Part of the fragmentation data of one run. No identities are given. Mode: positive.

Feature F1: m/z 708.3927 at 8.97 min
147.0780	8
173.0895	7
227.1082	4
229.1568	5
241.1532	6
244.1274	100
245.1295	15
269.1404	6
366.2001	14
705.3411	5

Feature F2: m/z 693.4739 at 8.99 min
120.0616	1
124.0838	1
138.0564	1
173.0946	2
189.1176	2
199.1079	2
200.1496	2
229.1488	5
244.1285	2
245.1160	1
259.1645	2
270.1499	2
288.1112	2
291.0540	1
295.0275	1
320.1577	2
332.1336	1
346.1720	2
350.0764	1
356.0147	1
393.1902	2
397.1759	1
422.1587	1
452.1964	2
467.1888	1
690.3271	1
691.3693	2
693.4746	100

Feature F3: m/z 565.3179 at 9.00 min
136.0746	7
176.1427	21
183.1542	7
195.1102	7
229.1516	9
245.1146	93
247.1154	7
259.1108	13
275.2092	8
281.2932	31
282.2774	100
283.2857	22
299.3077	32
309.3250	21
310.3076	70
311.3114	21
314.1853	7
327.3326	37
328.3346	11
342.1814	40
343.1815	7
358.2156	8
427.2680	9
428.2613	8
455.2663	27
472.2884	8
486.2647	7
555.3293	10

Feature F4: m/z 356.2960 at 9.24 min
96.9899	50
97.0647	32
98.0882	34
101.0589	31
119.0523	100
123.1151	35
125.0743	36
133.0711	39
143.0887	53
147.0813	57
151.0762	52
155.0706	31
163.0816	56
170.0931	31
171.1153	35
177.0974	32
199.1053	31
223.0820	31
229.0396	37
239.1120	31
257.0628	33
263.1634	31
297.2482	32
326.0277	31
339.0845	39

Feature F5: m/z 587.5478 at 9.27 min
131.0490	3
165.1671	3
166.9971	4
184.0764	3
201.1216	4
203.0819	3
227.0827	4
230.1032	5
244.1292	3
259.1056	4
265.1183	3
268.1259	3
280.1305	4
289.1500	3
290.2155	3
302.0652	3
305.2437	4
311.2602	3
312.1896	6
331.2012	3
357.1394	3
385.1175	3
392.2124	3
407.2034	3
412.1745	5
564.3140	4
585.2594	6
587.5468	100

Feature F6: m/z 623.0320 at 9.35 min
289.9410	6
290.9246	5
329.9625	6
331.9545	13
333.9495	4
351.9583	7
353.9548	5
393.9672	17
395.9689	4
413.9750	12
415.9720	16
455.9873	22
457.9814	6
475.9915	16
477.9886	37
540.0067	100
541.0141	13
558.0148	27
559.0197	4
619.4335	6
620.4380	8
623.0317	90

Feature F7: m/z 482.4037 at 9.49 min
133.0868	98
134.0886	12
153.0959	6
157.0272	5
170.1915	5
177.1132	43
178.1146	7
195.1194	27
196.1311	10
211.1456	6
221.1410	7
227.0997	5
228.2425	7
239.1496	40
241.0659	6
251.1006	5
255.0397	5
266.0484	7
273.1032	5
282.2641	6
283.0413	6
283.1746	100
284.1791	14
294.1729	8
352.1271	5
382.1810	7
434.2134	8
480.2415	15

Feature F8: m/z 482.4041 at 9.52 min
120.0786	5
126.0172	5
133.0853	100
134.0944	15
140.1451	5
143.0593	5
151.0948	7
177.1147	23
191.0508	6
195.1172	10
207.1285	5
221.1426	6
225.0627	4
228.1421	5
229.0454	5
237.1078	7
239.1536	19
266.1693	6
283.1733	78
284.1770	8
287.0789	5
292.1205	5
293.1255	4
294.1667	5
339.2751	4
370.1028	5
423.2683	6
480.2429	11

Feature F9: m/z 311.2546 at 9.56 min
117.0705	6
117.1090	5
124.0751	7
129.0512	6
145.0975	7
154.0600	6
154.1225	10
165.0508	6
166.0966	5
176.0722	8
195.0260	6
195.1093	5
209.1291	12
210.8952	6
224.1171	12
226.2590	6
237.1040	7
240.1282	6
249.1522	9
250.1484	5
263.1013	7
266.1271	7
268.2968	5
281.1887	11
282.1853	7
285.1305	6
309.1956	7
311.2548	100

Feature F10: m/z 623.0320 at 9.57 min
204.9744	4
287.9453	4
289.9396	10
291.9397	5
331.9541	8
351.9541	5
353.9552	5
373.9642	4
393.9690	18
395.9724	4
413.9742	17
415.9714	11
455.9863	22
457.9788	7
475.9926	19
477.9912	35
478.9857	5
540.0064	100
541.0134	10
558.0165	30
619.4398	9
620.4426	8
623.0323	88

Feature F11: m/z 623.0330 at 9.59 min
247.9309	5
289.9405	5
291.9334	6
329.9578	5
331.9532	12
333.9435	6
351.9597	9
352.9448	6
373.9628	5
393.9684	23
395.9645	5
413.9763	14
415.9740	18
455.9845	19
457.9809	6
475.9930	22
477.9890	39
478.9793	5
540.0062	100
541.0070	12
558.0138	36
559.0269	5
620.4406	10
623.0332	92

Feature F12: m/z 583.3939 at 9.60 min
110.0232	7
117.0921	14
123.0444	7
147.0736	10
175.1284	9
177.1488	8
207.1349	8
209.0826	8
213.0868	7
214.1054	7
229.1576	12
234.0134	9
280.1635	7
303.0776	8
317.2055	9
379.1040	9
386.2109	7
394.1361	12
434.2007	7
447.2745	7
467.2070	8
558.0188	10
580.2983	8
581.1080	7
581.2410	15
581.2700	16
581.3247	8
583.3904	100

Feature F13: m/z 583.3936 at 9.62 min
117.0931	6
147.0738	13
153.0797	6
211.1429	10
226.1151	6
233.1720	13
245.1162	7
247.0411	7
255.0778	6
271.0557	6
289.0736	10
294.1053	8
313.1956	6
354.1595	6
371.2400	7
389.2385	7
396.1811	9
423.1813	11
437.1875	6
507.1912	7
511.2112	6
539.2653	6
541.1877	8
563.3766	9
580.2737	6
581.2673	14
581.3403	12
583.3961	100

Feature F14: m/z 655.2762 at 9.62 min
136.0759	2
147.0720	2
169.1324	3
170.0541	2
181.0951	2
197.1226	4
227.1001	3
244.1302	12
245.1317	2
279.1379	2
279.1667	2
310.2074	2
333.0838	2
341.1798	2
356.1403	2
360.1729	2
376.2221	2
394.1047	2
409.2487	2
440.2339	2
542.1902	2
596.2618	2
611.2178	2
637.3769	2
652.2746	2
653.2885	4
653.3324	2
655.2771	100

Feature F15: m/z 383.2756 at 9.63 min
103.1142	5
108.0212	5
109.1012	6
112.0795	11
154.0787	4
167.1524	6
176.0530	7
180.1005	6
188.0700	7
198.1141	4
207.1275	5
222.0563	10
223.1131	6
234.1108	23
249.1052	5
249.1371	6
251.1075	7
252.0773	6
255.0782	5
255.0945	6
263.1014	11
279.1699	22
291.1695	54
309.1975	8
336.2270	67
337.2294	10
381.2833	58
383.2767	100

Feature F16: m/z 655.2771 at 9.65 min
147.0743	2
158.1025	2
169.1327	5
174.0083	2
176.0737	2
183.1469	2
185.1684	3
192.1022	2
197.0820	2
215.1166	2
229.1577	2
241.1274	2
244.1286	9
245.1125	2
245.1293	2
269.1480	2
270.2375	2
287.0984	2
304.1211	2
310.2128	3
320.1569	2
395.0253	2
409.2475	2
436.2193	2
537.2273	2
543.1852	2
567.1954	2
655.2757	100

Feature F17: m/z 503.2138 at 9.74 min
130.0677	6
159.0928	5
183.0931	13
184.0742	46
185.0769	10
188.0696	8
199.1090	4
209.0583	4
229.0973	100
230.0970	12
231.1046	7
237.0525	10
255.1523	7

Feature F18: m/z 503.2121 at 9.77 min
130.0628	10
156.0834	4
159.0917	5
183.0905	27
184.0751	68
185.0793	9
188.0696	14
209.0571	7
210.2197	4
213.0960	4
229.0965	100
230.0984	28
231.1090	5
251.0921	4
257.0916	5
311.1400	5
440.1691	4
501.3766	86

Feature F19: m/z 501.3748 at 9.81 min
130.0688	1
156.0796	1
170.0588	1
183.0911	2
184.0747	6
188.0708	1
199.1056	1
209.0552	1
212.0667	1
229.0974	12
230.0998	2
237.0502	1
257.0923	1
305.1534	2
328.1640	1
501.3748	100

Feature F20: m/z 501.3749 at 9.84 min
130.0660	1
183.0925	3
184.0756	6
185.0768	1
188.0706	1
199.1052	1
209.0570	1
229.0962	11
230.1051	1
237.0501	1
257.0863	1
305.1613	1
461.2811	1
499.2836	1
501.3750	100

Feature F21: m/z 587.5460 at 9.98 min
103.0514	3
178.1177	4
184.0749	4
196.1026	2
217.0812	3
227.1025	2
231.1009	3
232.0626	2
235.1076	2
244.1418	3
257.2681	3
259.0421	3
276.1316	3
283.1618	3
284.1614	2
314.1230	3
314.1750	3
356.1214	3
361.0446	3
381.1781	2
388.0940	3
407.2030	2
413.1505	3
428.1962	3
497.1113	3
543.2007	2
543.2542	4
587.5452	100

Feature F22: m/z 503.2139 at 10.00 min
130.0644	8
183.0894	18
184.0750	65
185.0800	6
188.0707	10
199.1078	5
209.0527	6
229.0960	100
230.1003	16
231.1084	8
237.0506	18
257.0885	5
501.3752	76

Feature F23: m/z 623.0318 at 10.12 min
269.9337	5
287.9481	7
289.9455	6
290.9290	5
311.9500	4
331.9535	18
333.9471	4
351.9598	11
353.9514	4
373.9618	6
391.9763	4
393.9673	24
394.9715	6
413.9725	14
415.9685	18
455.9825	19
457.9886	6
475.9929	20
477.9880	40
478.9860	6
540.0050	100
541.0074	13
558.0171	30
559.0149	5
623.0309	89

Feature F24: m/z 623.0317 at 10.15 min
245.9357	5
269.9330	4
290.0057	4
291.9345	6
331.9539	9
332.9409	4
333.9518	4
349.9678	4
351.9615	8
353.9555	4
371.9654	3
393.9702	23
411.9800	4
413.9791	14
415.9763	9
455.9896	17
457.9840	6
475.9923	25
477.9892	47
478.9815	6
540.0051	84
541.0113	19
558.0161	30
621.4224	4
623.0322	100

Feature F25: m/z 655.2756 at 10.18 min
133.0839	2
177.1117	4
197.1268	4
203.0826	4
213.0934	4
216.1406	2
228.1011	3
241.1310	3
244.1301	8
245.1283	4
259.1061	2
266.1238	3
267.0080	3
300.0032	3
304.1268	3
326.1435	3
349.1980	3
351.1807	3
383.0706	2
401.0008	2
441.2321	3
445.2327	3
453.1841	3
465.2849	3
510.1464	2
558.0438	3
619.2738	3
655.2727	100

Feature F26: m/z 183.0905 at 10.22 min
108.0054	5
109.0785	4
115.0535	13
140.0750	4
142.0614	10
156.0665	4
156.0861	5
164.0713	6
168.0705	7
174.0934	5
181.0753	4
183.0927	100

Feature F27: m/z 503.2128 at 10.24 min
130.0660	7
146.0637	6
183.0916	22
184.0752	55
185.0772	10
188.0708	12
229.0962	100
230.0987	14
257.0914	7
283.1454	5

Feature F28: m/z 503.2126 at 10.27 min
130.0659	10
183.0907	15
184.0754	63
185.0791	7
188.0668	5
199.1033	6
229.0962	100
230.1008	17
231.1094	5
257.0846	5

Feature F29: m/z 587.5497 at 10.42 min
107.9964	3
166.0844	3
167.1164	3
173.0767	4
184.0731	2
185.0737	3
193.0799	3
201.0977	3
203.1106	3
229.1496	3
236.0967	3
241.1366	3
263.1350	3
281.2983	3
326.1265	4
335.1570	3
338.1368	3
351.0181	3
373.1849	3
375.1396	3
376.1576	3
385.1455	3
459.1992	3
473.1958	4
487.8571	3
488.1799	3
545.2789	3
587.5483	100

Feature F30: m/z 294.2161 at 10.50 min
119.0714	5
120.0845	6
122.0623	7
125.0716	46
131.0051	5
132.0135	6
136.1142	9
137.0662	8
158.0623	9
191.1186	9
204.1214	5
219.1495	7
221.1664	46
222.1685	15
223.0608	5
225.0796	5
235.1297	5
237.1089	10
239.1121	6
247.1443	30
249.1578	100
250.1569	21
251.0743	5
255.0454	5
292.2256	7
294.2170	29

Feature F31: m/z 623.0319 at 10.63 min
125.9917	4
269.9404	6
287.9442	11
289.9401	9
289.9976	4
290.9276	5
309.9572	4
311.9485	7
329.9591	6
331.9517	9
351.9588	13
353.9561	5
393.9712	20
395.9610	5
413.9768	18
415.9747	17
455.9893	23
456.9927	5
457.9818	5
475.9951	25
477.9887	46
478.9907	7
540.0062	100
541.0064	10
541.9978	4
558.0184	29
559.0251	5
623.0323	94

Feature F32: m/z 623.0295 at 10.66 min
167.9982	5
245.9327	6
246.9239	6
266.9269	7
269.9347	4
288.9320	5
289.9483	10
290.9255	5
331.9484	14
333.9430	5
349.9659	4
351.9671	12
371.9695	5
393.9712	28
395.9579	6
413.9742	8
415.9732	14
455.9899	16
457.9786	11
458.9885	5
475.9921	20
477.9868	36
478.9905	11
540.0043	100
541.0148	12
558.0140	29
620.4449	5
623.0339	94

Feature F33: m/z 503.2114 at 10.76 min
130.0639	5
159.0896	5
183.0900	25
184.0755	65
185.0773	9
188.0714	8
199.1108	7
229.0963	100
230.0989	14
231.1043	5
257.0913	7

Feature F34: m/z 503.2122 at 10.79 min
130.0627	10
156.0790	5
183.0914	23
184.0754	76
185.0790	9
229.0976	100
230.1002	23
257.0956	6
501.3842	5

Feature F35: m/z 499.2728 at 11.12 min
130.0215	4
130.0673	4
176.0663	5
183.0970	7
184.0715	12
188.0728	7
192.0240	4
194.0736	4
211.1020	6
215.0471	4
226.0611	4
229.0261	4
229.0688	4
229.0964	18
239.0378	4
255.1442	4
263.0927	4
277.1130	4
301.0746	11
303.1419	6
341.0621	3
366.1084	4
384.1886	4
402.2980	4
437.2223	5
459.8176	4
482.2915	4
499.2715	100

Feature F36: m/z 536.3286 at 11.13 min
253.0408	22
271.0548	5
281.2942	13
282.2778	100
283.2831	11
299.3073	7
309.1037	30
310.1084	4
365.1653	27
366.1715	5
392.2161	4
489.2704	5
499.2710	16

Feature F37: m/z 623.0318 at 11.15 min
131.1096	8
229.0939	10
233.1146	7
279.0419	7
290.0187	11
292.9243	10
311.9450	8
331.9491	21
351.9593	18
352.9449	8
353.9456	9
393.0801	7
393.9732	18
413.9799	28
415.9765	19
455.9892	26
457.9854	8
475.9566	10
475.9996	34
477.9804	46
478.9868	13
540.0084	91
541.0126	20
558.0147	30
559.5168	7
584.1003	9
620.2484	9
623.0289	100

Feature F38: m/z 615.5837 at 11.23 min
112.0466	6
132.9888	8
162.0486	9
165.0831	6
205.1028	6
229.0936	6
232.1475	6
255.1391	7
268.0195	6
280.0672	7
283.2515	6
291.0569	5
293.1465	5
319.0787	7
325.1460	6
371.1042	5
413.1975	6
450.2005	6
460.1740	6
465.9712	6
559.5193	13
560.4858	5
600.1626	5
615.5778	100

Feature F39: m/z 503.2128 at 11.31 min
115.0502	4
183.0890	23
184.0767	48
185.0798	8
188.0734	8
229.0958	100
230.1013	10
257.0900	7
299.0399	5
392.1309	5
440.1971	4

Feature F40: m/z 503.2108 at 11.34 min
130.0658	8
131.0649	5
146.0614	6
183.0907	30
184.0750	78
185.0766	10
188.0647	6
229.0551	4
229.0956	100
230.0996	14
270.0446	5
283.1306	7
301.0746	5
313.1148	5
437.1910	7
500.2688	4
501.1826	4

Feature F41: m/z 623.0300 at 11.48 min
167.0461	8
167.9860	8
191.0026	8
210.0481	9
260.0176	8
264.1276	10
270.0128	8
283.1292	8
292.1041	10
307.1130	10
333.9446	9
371.9842	8
373.9662	18
391.9759	9
393.9680	17
413.9732	23
415.9752	10
455.9889	19
475.9947	24
477.9897	30
478.9618	9
493.0730	9
540.0016	100
541.0049	8
558.0212	19
621.0313	8
621.4031	10
623.0300	80

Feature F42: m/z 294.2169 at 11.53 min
125.0710	13
134.0977	5
137.0680	12
157.9971	5
165.1085	6
180.0992	5
191.1185	5
193.1364	7
194.1565	6
195.0058	5
208.0998	5
216.0098	12
219.1565	7
221.1640	24
237.1185	8
239.1348	7
247.1448	29
248.1493	14
249.1571	100
250.1621	7
292.1980	6
294.2133	30

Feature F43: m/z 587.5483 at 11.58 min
104.9918	7
131.0072	8
135.0005	6
188.0229	8
247.0965	6
253.1333	6
269.0897	6
290.0622	5
295.0564	6
308.1471	7
315.1376	6
330.0984	6
344.1136	5
382.0931	5
388.1749	5
439.0814	5
474.0676	5
476.0809	6
490.1807	5
519.2612	8
545.2240	5
587.5502	100

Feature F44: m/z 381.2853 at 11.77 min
112.0754	16
126.0934	15
131.0073	5
157.1319	5
176.0679	5
178.0801	9
179.1131	4
180.1053	10
195.1408	5
206.1124	14
222.0652	5
225.1653	12
234.1149	44
235.1095	9
235.1420	6
236.1292	13
263.1382	7
265.1577	6
279.1706	11
291.1700	55
292.1715	11
293.1773	7
315.1907	7
322.2165	5
323.1499	5
336.2255	100
337.2259	11
381.2822	83

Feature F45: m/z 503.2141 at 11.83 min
130.0645	7
156.0820	12
162.0533	10
175.0282	6
176.0653	9
183.0863	12
184.0760	65
185.0785	14
187.0338	6
188.0732	10
199.1030	5
226.0811	6
229.0953	100
230.0991	14
231.1098	5
240.0678	8
253.0876	8
256.0225	7
257.0864	9
283.0394	5
283.1328	5
304.0691	6
346.1140	5
347.1197	6
457.1127	5
483.1842	7
501.3127	5
501.3570	9

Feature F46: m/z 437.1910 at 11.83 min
120.0446	6
120.0807	7
176.0665	8
177.0643	7
196.0382	6
210.0468	9
234.1151	12
257.0154	6
279.0765	9
299.1117	6
323.0645	6
336.0489	5
373.2195	10
391.2110	5
435.2043	5
435.2997	10
437.1925	100

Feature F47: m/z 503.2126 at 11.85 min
130.0661	14
146.0656	7
156.0842	7
183.0905	18
183.9552	6
184.0762	38
185.0859	7
185.1066	12
188.0693	14
190.0471	6
197.0294	5
199.1115	6
213.1036	6
217.0557	7
229.0977	100
230.0740	5
230.1026	7
255.1525	13
272.0979	5
302.1273	5
304.0789	6
337.0339	6
348.1214	5
392.1044	5
410.2054	5
417.1526	5
437.1937	11
500.1959	6

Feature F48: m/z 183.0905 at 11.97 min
115.0538	11
116.9727	4
142.0634	4
168.0701	5
183.0894	100

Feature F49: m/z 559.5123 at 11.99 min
132.0984	4
132.9660	4
158.9741	4
168.0044	4
176.0665	6
191.0245	4
210.0566	5
253.0607	4
263.1319	6
270.1202	4
273.1601	4
283.1120	5
330.1054	4
331.0935	5
347.2339	5
356.1092	4
360.2029	4
398.2156	5
411.0985	4
412.1386	4
442.1764	5
478.2341	4
484.2118	4
498.1786	4
517.2791	5
521.1524	4
557.4246	5
559.5175	100

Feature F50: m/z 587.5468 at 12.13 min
168.0311	5
175.0340	11
176.0623	7
229.1180	5
294.0020	8
308.0379	6
311.1257	6
315.0769	9
319.1039	9
321.1072	5
395.1819	7
405.2200	6
417.1503	8
437.1993	9
460.2274	6
499.2269	6
520.2555	5
543.2299	5
587.5529	100

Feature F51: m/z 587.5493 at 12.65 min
97.1026	5
176.0515	6
183.1483	5
211.0514	5
232.9784	5
234.0459	5
334.1225	5
341.1135	5
361.2301	6
426.1835	5
427.1709	6
428.1030	6
471.1597	5
473.1561	7
545.2531	5
585.1669	5
587.5494	100

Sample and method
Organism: Staphylococcus aureus
Acquired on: maXis
Run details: treatment: monoculture; setting: anaerobic culture; material: culture supernatant XAD16 extract; strain: JE2; method: C18 reversed phase, ESI positive, maXis Q-TOF; medium: BHI liquid medium
Study: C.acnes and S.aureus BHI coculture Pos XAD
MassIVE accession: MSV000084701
